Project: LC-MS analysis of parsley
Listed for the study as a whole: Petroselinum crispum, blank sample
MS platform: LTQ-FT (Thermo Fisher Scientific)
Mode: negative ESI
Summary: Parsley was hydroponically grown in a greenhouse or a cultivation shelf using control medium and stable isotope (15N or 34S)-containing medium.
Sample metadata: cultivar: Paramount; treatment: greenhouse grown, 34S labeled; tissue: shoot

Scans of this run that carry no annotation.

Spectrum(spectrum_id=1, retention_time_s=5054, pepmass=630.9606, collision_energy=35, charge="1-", ms2=[(219.0071, 19), (277.2195, 36), (280.9484, 100), (319.1973, 17), (330.9860, 86), (381.1098, 58), (431.0079, 20), (479.2964, 24), (485.1827, 17), (486.4794, 16), (526.6094, 10), (563.2194, 51), (589.1796, 16), (612.0779, 9)])

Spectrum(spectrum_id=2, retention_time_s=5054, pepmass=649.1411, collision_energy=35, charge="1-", ms2=[(243.0486, 5), (383.3601, 3), (467.5577, 3), (471.1021, 6), (559.7120, 5), (587.6002, 6), (588.5829, 4), (594.7009, 10), (604.6722, 13), (605.2946, 100), (627.1365, 4), (630.8548, 15)])

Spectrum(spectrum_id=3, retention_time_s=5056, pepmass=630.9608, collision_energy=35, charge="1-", ms2=[(277.2662, 27), (281.1208, 82), (331.0565, 100), (381.1907, 64), (431.0839, 38), (437.4282, 63), (441.4653, 19), (543.3889, 31), (550.9563, 18), (562.9120, 47), (584.5913, 22), (602.2519, 19), (611.9152, 17), (614.9643, 18)])

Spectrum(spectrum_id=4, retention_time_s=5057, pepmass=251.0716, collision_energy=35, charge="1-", ms2=[(104.8602, 7), (161.0239, 12), (163.1637, 12), (175.1873, 7), (180.1052, 10), (190.9516, 22), (192.1249, 8), (195.0634, 11), (204.8942, 19), (207.1926, 100), (208.0716, 44), (209.1615, 36), (223.0963, 64), (233.1307, 72)])

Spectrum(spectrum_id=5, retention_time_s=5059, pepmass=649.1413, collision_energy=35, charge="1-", ms2=[(256.1768, 4), (577.2197, 4), (590.4468, 4), (603.0617, 5), (605.1499, 100), (605.9177, 4), (631.5009, 9)])

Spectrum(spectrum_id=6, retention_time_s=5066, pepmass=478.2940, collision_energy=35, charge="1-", ms2=[(281.2710, 100)])

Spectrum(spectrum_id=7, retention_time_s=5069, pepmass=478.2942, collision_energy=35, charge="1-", ms2=[(281.2688, 100)])

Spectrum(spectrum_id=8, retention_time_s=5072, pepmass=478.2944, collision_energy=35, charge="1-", ms2=[(281.2815, 100)])

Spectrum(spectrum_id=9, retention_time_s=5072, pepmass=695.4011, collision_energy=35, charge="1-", ms2=[(227.2266, 4), (249.2009, 3), (279.3073, 48), (413.3456, 4), (415.1960, 45), (433.2901, 17), (441.4132, 16), (445.1502, 4), (462.5256, 3), (463.3251, 14), (501.3163, 16), (630.9613, 100), (651.2698, 4), (677.3361, 20)])

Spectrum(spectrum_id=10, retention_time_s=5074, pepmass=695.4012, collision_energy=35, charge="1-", ms2=[(249.2728, 4), (279.2480, 42), (415.3668, 31), (433.3102, 20), (441.3946, 20), (463.5160, 7), (501.2546, 11), (630.9496, 100), (677.3278, 28)])

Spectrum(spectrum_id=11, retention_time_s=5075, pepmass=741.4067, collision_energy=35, ms2=[(253.2206, 31), (255.2131, 39), (279.2756, 67), (415.0909, 19), (481.1574, 14), (503.3171, 31), (505.2564, 100), (594.1526, 23), (677.2617, 24), (693.3495, 31), (695.1918, 68), (697.5200, 18), (722.2924, 21), (723.2960, 27)])

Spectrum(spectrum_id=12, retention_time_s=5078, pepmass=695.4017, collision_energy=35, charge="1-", ms2=[(209.0899, 7), (249.2160, 8), (279.2887, 44), (414.4168, 3), (415.2449, 49), (433.3088, 20), (441.3751, 17), (445.4178, 6), (459.4333, 5), (463.3739, 15), (501.3212, 14), (630.9583, 100), (676.7463, 7), (677.4644, 24)])

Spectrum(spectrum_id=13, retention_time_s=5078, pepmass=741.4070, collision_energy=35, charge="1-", ms2=[(226.9908, 20), (289.0162, 39), (461.4172, 20), (505.4066, 100), (523.5641, 19), (536.2420, 18), (593.7348, 51), (624.4510, 19), (657.6601, 22), (681.5170, 20), (695.1132, 65), (705.3141, 28), (722.3287, 69), (723.6406, 85)])

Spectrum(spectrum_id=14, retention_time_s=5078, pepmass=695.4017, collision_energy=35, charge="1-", ms2=[(249.1168, 7), (253.1678, 4), (279.2484, 100), (414.7201, 6), (415.3322, 92), (416.2560, 22), (433.3397, 41), (434.1263, 7), (441.4262, 27), (442.3984, 6), (463.2103, 18), (632.0959, 16), (677.3679, 17), (678.1945, 23)])

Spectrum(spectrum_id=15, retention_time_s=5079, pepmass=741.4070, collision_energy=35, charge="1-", ms2=[(277.1635, 16), (279.2192, 86), (281.3038, 15), (412.3316, 25), (478.4749, 20), (479.3981, 17), (505.2415, 100), (506.2494, 23), (543.5362, 18), (684.4893, 21), (696.1533, 40), (698.2883, 14), (723.0876, 19), (724.7029, 41)])

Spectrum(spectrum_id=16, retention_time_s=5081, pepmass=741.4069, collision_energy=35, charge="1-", ms2=[(279.3024, 59), (281.0643, 40), (399.4211, 22), (414.1196, 20), (480.4117, 22), (505.3483, 90), (672.3550, 56), (673.4223, 22), (677.1175, 23), (681.6490, 19), (695.0707, 38), (720.9659, 24), (722.8008, 100), (723.5339, 27)])

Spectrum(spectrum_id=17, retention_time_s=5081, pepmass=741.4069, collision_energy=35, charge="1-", ms2=[(279.2660, 100), (281.2315, 27), (412.0528, 52), (461.5246, 19), (479.3096, 15), (505.3875, 99), (506.5421, 24), (612.2728, 22), (635.8088, 14), (637.4413, 16), (670.5696, 29), (696.1968, 52), (706.5126, 51), (723.4510, 34)])

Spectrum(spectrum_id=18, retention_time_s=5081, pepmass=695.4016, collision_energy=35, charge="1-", ms2=[(227.0939, 5), (279.2647, 98), (280.2923, 18), (415.2406, 100), (416.1658, 14), (433.3286, 40), (434.1732, 6), (441.3450, 18), (442.3567, 12), (463.4630, 10), (464.3799, 8), (632.0917, 11), (677.3390, 34), (678.2036, 19)])

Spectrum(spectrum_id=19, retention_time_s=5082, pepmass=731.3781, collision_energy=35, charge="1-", ms2=[(209.2213, 49), (249.2894, 100), (253.2935, 7), (281.0443, 13), (293.3137, 14), (325.2448, 32), (331.0637, 17), (445.1075, 32), (485.2825, 10), (495.4109, 9), (531.8057, 10), (677.0591, 15), (695.3572, 7), (712.8812, 12)])

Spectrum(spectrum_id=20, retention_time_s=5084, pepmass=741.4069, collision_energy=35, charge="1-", ms2=[(255.2010, 16), (279.3233, 100), (280.3355, 13), (281.1748, 11), (325.2875, 8), (335.1480, 19), (505.3862, 57), (653.5109, 14), (666.6708, 10), (674.3541, 12), (679.5738, 21), (695.8828, 27), (698.7939, 10), (723.4022, 9)])

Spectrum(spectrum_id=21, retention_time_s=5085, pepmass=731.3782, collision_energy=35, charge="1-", ms2=[(209.0829, 69), (249.2234, 100), (253.2123, 16), (255.0214, 11), (293.2570, 20), (325.2202, 41), (330.8571, 7), (369.1409, 10), (445.1683, 38), (495.4390, 10), (671.3090, 8), (677.2350, 11), (685.1252, 15), (695.5278, 25)])

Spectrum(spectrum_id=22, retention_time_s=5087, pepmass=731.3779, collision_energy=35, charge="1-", ms2=[(209.0974, 84), (249.2084, 100), (252.8972, 10), (255.1470, 18), (281.0706, 16), (293.1451, 28), (295.2411, 30), (325.3084, 52), (331.2580, 12), (419.2883, 10), (445.1951, 46), (695.5446, 26), (709.5814, 14), (710.9609, 16)])

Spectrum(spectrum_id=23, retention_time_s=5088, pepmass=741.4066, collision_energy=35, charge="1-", ms2=[(255.2978, 10), (277.2625, 12), (279.2997, 17), (483.4302, 7), (507.2649, 100)])

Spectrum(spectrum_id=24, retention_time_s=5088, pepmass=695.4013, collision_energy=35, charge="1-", ms2=[(280.2837, 100), (281.2990, 19), (415.2230, 64), (416.2339, 93), (417.2754, 36), (433.2111, 49), (434.2994, 30), (435.1827, 16), (441.2532, 15), (462.9832, 17), (593.5407, 15), (650.9622, 22), (678.7596, 24), (679.3599, 50)])

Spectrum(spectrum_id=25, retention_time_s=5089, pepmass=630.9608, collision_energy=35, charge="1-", ms2=[(218.8891, 20), (279.3160, 34), (280.9274, 98), (330.9915, 100), (369.0608, 67), (380.8603, 34), (431.1922, 93), (434.4363, 22), (563.2512, 45), (571.2325, 19), (586.1229, 18), (595.3221, 22), (612.5660, 54), (613.3834, 26)])

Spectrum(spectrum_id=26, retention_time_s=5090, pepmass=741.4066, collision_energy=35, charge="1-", ms2=[(255.2100, 10), (277.2832, 12), (413.2121, 3), (415.2538, 4), (483.2510, 5), (507.2839, 100)])

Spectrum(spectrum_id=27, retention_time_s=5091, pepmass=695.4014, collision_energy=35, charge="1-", ms2=[(279.2647, 100), (280.2463, 71), (281.2670, 13), (415.1309, 72), (416.2941, 80), (417.5088, 21), (433.3740, 70), (434.3770, 20), (446.2314, 13), (650.9814, 11), (652.5853, 11), (661.2702, 13), (663.2582, 11), (679.1119, 39)])

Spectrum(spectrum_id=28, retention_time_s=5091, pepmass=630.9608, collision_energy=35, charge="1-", ms2=[(218.9545, 18), (255.2181, 19), (269.2584, 39), (280.9232, 73), (331.1757, 100), (369.0730, 46), (431.0183, 42), (481.1962, 33), (499.4426, 23), (563.0923, 41), (585.4273, 18), (587.4146, 24), (594.2822, 34), (613.2139, 21)])

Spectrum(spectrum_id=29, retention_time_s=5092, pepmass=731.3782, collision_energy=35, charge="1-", ms2=[(209.0479, 46), (219.1222, 16), (219.8478, 16), (249.1782, 90), (250.2576, 19), (325.2038, 100), (326.2421, 26), (445.1760, 30), (445.8964, 43), (479.2169, 19), (611.7864, 16), (696.4379, 58), (713.8912, 22), (717.4910, 29)])

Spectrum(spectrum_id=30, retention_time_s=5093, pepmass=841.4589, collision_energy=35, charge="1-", ms2=[(249.1931, 27), (301.3091, 11), (379.1525, 42), (397.2135, 100), (439.0797, 8), (533.5743, 7), (539.0420, 7), (591.3375, 98), (609.2368, 84), (629.1931, 24), (647.1741, 54), (780.3572, 14), (781.6536, 12), (797.4979, 7)])

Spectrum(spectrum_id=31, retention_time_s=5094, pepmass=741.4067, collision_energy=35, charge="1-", ms2=[(279.1766, 17), (483.3776, 5), (507.3701, 100)])

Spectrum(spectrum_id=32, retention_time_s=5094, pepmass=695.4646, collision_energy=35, ms2=[(209.1194, 13), (249.2000, 21), (279.2568, 60), (415.1743, 38), (431.2824, 6), (433.2567, 19), (441.3596, 20), (445.1260, 10), (463.3571, 12), (501.2451, 5), (630.9606, 100), (676.5461, 12), (677.3952, 48)])

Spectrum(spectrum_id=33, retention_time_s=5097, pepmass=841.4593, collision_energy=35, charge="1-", ms2=[(379.2206, 37), (397.3148, 69), (415.2111, 28), (591.1757, 100), (609.2932, 63), (616.3749, 8), (629.0353, 81), (647.1473, 36), (730.8651, 8), (747.3868, 11), (781.6558, 12), (797.5257, 20), (805.4627, 13), (823.0366, 8)])

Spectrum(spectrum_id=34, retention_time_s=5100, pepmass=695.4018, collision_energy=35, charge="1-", ms2=[(209.1619, 6), (279.2281, 60), (319.2939, 3), (413.2275, 7), (414.4656, 5), (415.2773, 56), (433.3530, 30), (441.4105, 15), (445.2416, 7), (459.4600, 5), (463.2802, 15), (630.9836, 100), (651.0380, 9), (677.2189, 35)])

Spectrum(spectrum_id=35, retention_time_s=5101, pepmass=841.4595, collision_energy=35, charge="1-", ms2=[(287.0455, 5), (379.2198, 36), (397.1563, 65), (415.3875, 16), (591.1750, 100), (609.2683, 62), (628.6304, 12), (629.4298, 10), (647.3244, 31), (732.8782, 6), (780.4421, 9), (781.3809, 7), (797.3747, 6), (805.6096, 10)])

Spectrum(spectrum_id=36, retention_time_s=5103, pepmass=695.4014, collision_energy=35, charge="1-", ms2=[(249.1800, 6), (279.3033, 43), (415.2508, 52), (433.1385, 19), (441.4371, 13), (463.2810, 6), (630.9420, 100), (677.2919, 27)])

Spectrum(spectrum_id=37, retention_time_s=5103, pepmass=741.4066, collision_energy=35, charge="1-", ms2=[(253.2032, 30), (279.2298, 100), (322.8592, 20), (394.4348, 20), (477.2372, 41), (505.3657, 93), (605.4583, 19), (656.3884, 42), (659.1589, 20), (680.7051, 24), (695.3708, 19), (697.0701, 37), (722.7520, 43), (723.7470, 19)])

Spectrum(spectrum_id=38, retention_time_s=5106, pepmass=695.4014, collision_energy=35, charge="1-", ms2=[(227.0503, 4), (249.2677, 5), (277.2745, 3), (278.7345, 5), (279.3512, 59), (414.5059, 5), (415.3725, 44), (432.7210, 4), (433.3581, 16), (441.4327, 23), (445.1778, 3), (463.3985, 7), (630.9781, 100), (677.1426, 14)])

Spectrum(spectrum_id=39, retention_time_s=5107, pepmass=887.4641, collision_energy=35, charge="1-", ms2=[(257.2086, 20), (454.9998, 14), (537.4573, 21), (585.4642, 59), (625.2883, 36), (675.0678, 33), (782.8892, 29), (797.7182, 19), (843.3132, 100), (844.1639, 15), (851.4262, 16), (861.3012, 37), (865.1360, 58), (869.5910, 35)])

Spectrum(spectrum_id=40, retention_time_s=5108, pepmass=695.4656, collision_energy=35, ms2=[(227.1499, 5), (249.2175, 4), (277.2104, 5), (278.7155, 5), (415.2599, 49), (433.3205, 19), (441.3851, 19), (445.4123, 3), (463.2737, 13), (630.9957, 100), (677.3903, 24)])

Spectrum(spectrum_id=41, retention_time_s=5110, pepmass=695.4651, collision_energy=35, ms2=[(249.2362, 7), (279.2212, 71), (415.2164, 39), (433.3143, 19), (441.4175, 20), (445.2236, 5), (451.3699, 3), (463.2454, 17), (631.1036, 100), (650.9059, 4), (677.3272, 32)])

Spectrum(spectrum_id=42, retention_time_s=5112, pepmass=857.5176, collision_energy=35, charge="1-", ms2=[(279.2652, 70), (297.0112, 8), (415.2166, 42), (575.5443, 3), (577.3127, 100), (578.2515, 4), (595.2121, 26), (836.9999, 3)])

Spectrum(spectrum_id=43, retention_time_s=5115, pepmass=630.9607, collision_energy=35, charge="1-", ms2=[(219.1113, 26), (269.0439, 17), (279.2560, 21), (281.0945, 100), (319.1212, 33), (321.1547, 14), (331.0678, 88), (368.9667, 26), (380.9609, 55), (430.8990, 48), (571.2601, 15), (585.3939, 23), (594.1565, 16), (608.9471, 23)])

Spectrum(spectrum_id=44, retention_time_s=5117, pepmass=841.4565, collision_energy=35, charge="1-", ms2=[(379.2455, 32), (397.2416, 22), (398.1953, 23), (415.2311, 23), (591.1635, 36), (592.2963, 70), (609.4095, 32), (610.3239, 35), (630.1172, 14), (647.3438, 28), (648.1495, 35), (782.5352, 100), (798.3607, 17), (819.0747, 11)])

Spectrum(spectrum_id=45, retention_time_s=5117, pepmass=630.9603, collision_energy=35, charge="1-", ms2=[(219.1039, 30), (279.3376, 34), (281.0637, 100), (318.9441, 18), (331.0082, 65), (369.1009, 20), (381.1895, 78), (431.0653, 31), (481.2399, 30), (563.0991, 36), (567.0810, 20), (584.9898, 63), (611.1280, 26), (613.4247, 40)])

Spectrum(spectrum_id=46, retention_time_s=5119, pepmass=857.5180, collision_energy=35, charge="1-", ms2=[(241.0891, 4), (297.0911, 11), (413.2966, 4), (415.2665, 57), (577.3068, 100), (579.3177, 4), (595.2269, 22)])

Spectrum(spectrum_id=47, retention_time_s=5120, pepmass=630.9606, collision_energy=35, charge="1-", ms2=[(219.0782, 16), (281.0613, 77), (291.2546, 17), (311.3230, 30), (331.0420, 100), (381.0061, 67), (430.9883, 22), (447.2831, 17), (458.5393, 21), (563.2929, 48), (572.4086, 20), (584.2996, 34), (586.8628, 19), (613.5224, 15)])

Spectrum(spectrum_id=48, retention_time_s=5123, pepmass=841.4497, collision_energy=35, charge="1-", ms2=[(249.2594, 17), (379.2059, 41), (397.1847, 63), (415.0809, 16), (591.2297, 100), (609.2006, 53), (629.1099, 46), (647.2786, 29), (711.5150, 5), (779.3444, 8), (780.4468, 6), (781.5541, 5), (805.3551, 20), (823.4657, 10)])

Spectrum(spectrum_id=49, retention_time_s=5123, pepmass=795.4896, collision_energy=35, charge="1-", ms2=[(253.1452, 8), (291.3200, 4), (309.2485, 14), (539.4611, 4), (545.3474, 16), (559.3178, 4), (563.3091, 4), (633.3640, 27), (651.3832, 14), (713.4478, 13), (731.1124, 100), (749.3121, 32)])

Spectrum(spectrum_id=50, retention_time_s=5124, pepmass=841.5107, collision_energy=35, ms2=[(249.2777, 19), (323.1673, 5), (379.0742, 45), (397.2446, 81), (415.2802, 16), (590.7272, 8), (591.3344, 100), (609.0993, 40), (627.7984, 6), (629.2253, 23), (647.1693, 23), (787.3151, 6), (795.5602, 6), (805.4153, 12)])

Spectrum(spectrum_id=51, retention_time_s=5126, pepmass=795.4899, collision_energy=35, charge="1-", ms2=[(249.2557, 9), (253.1216, 18), (291.3350, 11), (309.1851, 13), (327.3016, 12), (539.3883, 6), (545.2136, 20), (559.2849, 6), (633.3843, 53), (651.4774, 17), (713.4553, 24), (731.0308, 100), (749.3874, 34), (750.8467, 3)])

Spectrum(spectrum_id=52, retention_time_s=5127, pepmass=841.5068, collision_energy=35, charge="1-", ms2=[(263.3098, 4), (305.2092, 4), (379.1895, 53), (397.2500, 77), (411.4666, 3), (415.3145, 14), (563.3779, 5), (591.1558, 100), (609.1700, 38), (629.1995, 28), (647.2690, 24), (780.9544, 4), (805.3013, 15), (823.6198, 8)])

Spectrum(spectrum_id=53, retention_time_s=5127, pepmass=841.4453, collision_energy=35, ms2=[(249.2510, 14), (287.1831, 9), (379.1940, 38), (397.2070, 39), (415.3096, 15), (555.3895, 5), (591.3535, 100), (609.2466, 45), (629.1027, 30), (647.1778, 29), (780.5486, 15), (781.5384, 11), (805.4694, 26), (823.2842, 26)])

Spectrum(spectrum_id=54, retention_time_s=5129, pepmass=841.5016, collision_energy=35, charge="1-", ms2=[(277.2374, 4), (305.3747, 5), (379.1641, 32), (397.1552, 48), (415.4402, 6), (591.2501, 100), (609.2380, 32), (629.1162, 32), (647.1091, 24), (779.3815, 6), (781.5625, 14), (795.2903, 4), (805.5453, 19), (823.6002, 4)])

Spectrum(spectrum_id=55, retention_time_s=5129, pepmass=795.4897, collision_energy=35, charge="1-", ms2=[(249.1441, 8), (253.1279, 22), (291.2616, 9), (309.2386, 13), (327.2610, 11), (539.4448, 5), (545.2501, 24), (559.4973, 5), (633.3490, 43), (651.4261, 21), (713.4647, 15), (731.0237, 100), (748.8259, 14), (749.5603, 35)])

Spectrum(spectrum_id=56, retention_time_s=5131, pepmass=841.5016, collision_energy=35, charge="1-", ms2=[(284.1056, 19), (397.2442, 53), (398.1188, 22), (591.3821, 61), (592.3504, 46), (609.2404, 18), (610.1202, 21), (629.0019, 12), (630.1486, 47), (648.1389, 23), (780.3804, 51), (782.5777, 100), (806.5295, 12), (824.5569, 20)])

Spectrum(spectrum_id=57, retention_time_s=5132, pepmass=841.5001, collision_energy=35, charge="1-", ms2=[(249.0264, 20), (293.2751, 9), (379.2399, 40), (397.2654, 81), (415.1668, 35), (591.2534, 100), (609.1922, 29), (629.0957, 32), (647.2264, 12), (769.2599, 8), (780.6308, 8), (781.5850, 19), (805.4017, 10), (823.7728, 11)])

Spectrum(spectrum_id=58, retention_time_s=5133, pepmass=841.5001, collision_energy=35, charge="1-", ms2=[(249.0441, 20), (379.0564, 14), (397.2953, 14), (398.2448, 10), (591.3701, 34), (592.2635, 26), (630.2076, 15), (648.1156, 27), (778.1733, 14), (780.4902, 23), (782.5715, 100), (798.6359, 15), (806.3919, 18), (824.3162, 14)])

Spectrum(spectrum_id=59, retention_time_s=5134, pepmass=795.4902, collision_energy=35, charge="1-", ms2=[(249.1758, 14), (253.1299, 37), (309.2768, 42), (310.1736, 14), (327.3399, 12), (539.3329, 17), (545.4152, 20), (546.3820, 43), (633.4324, 12), (634.4179, 100), (652.3568, 11), (714.5035, 19), (732.2044, 56), (750.2453, 88)])

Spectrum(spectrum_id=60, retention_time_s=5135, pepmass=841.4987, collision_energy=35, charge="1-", ms2=[(379.1211, 87), (397.3273, 69), (415.2493, 24), (590.5885, 16), (591.3254, 100), (609.3620, 41), (628.8688, 20), (647.1984, 52), (731.5601, 11), (781.5278, 23), (793.5843, 11), (805.3047, 44), (810.4096, 25), (823.1314, 14)])
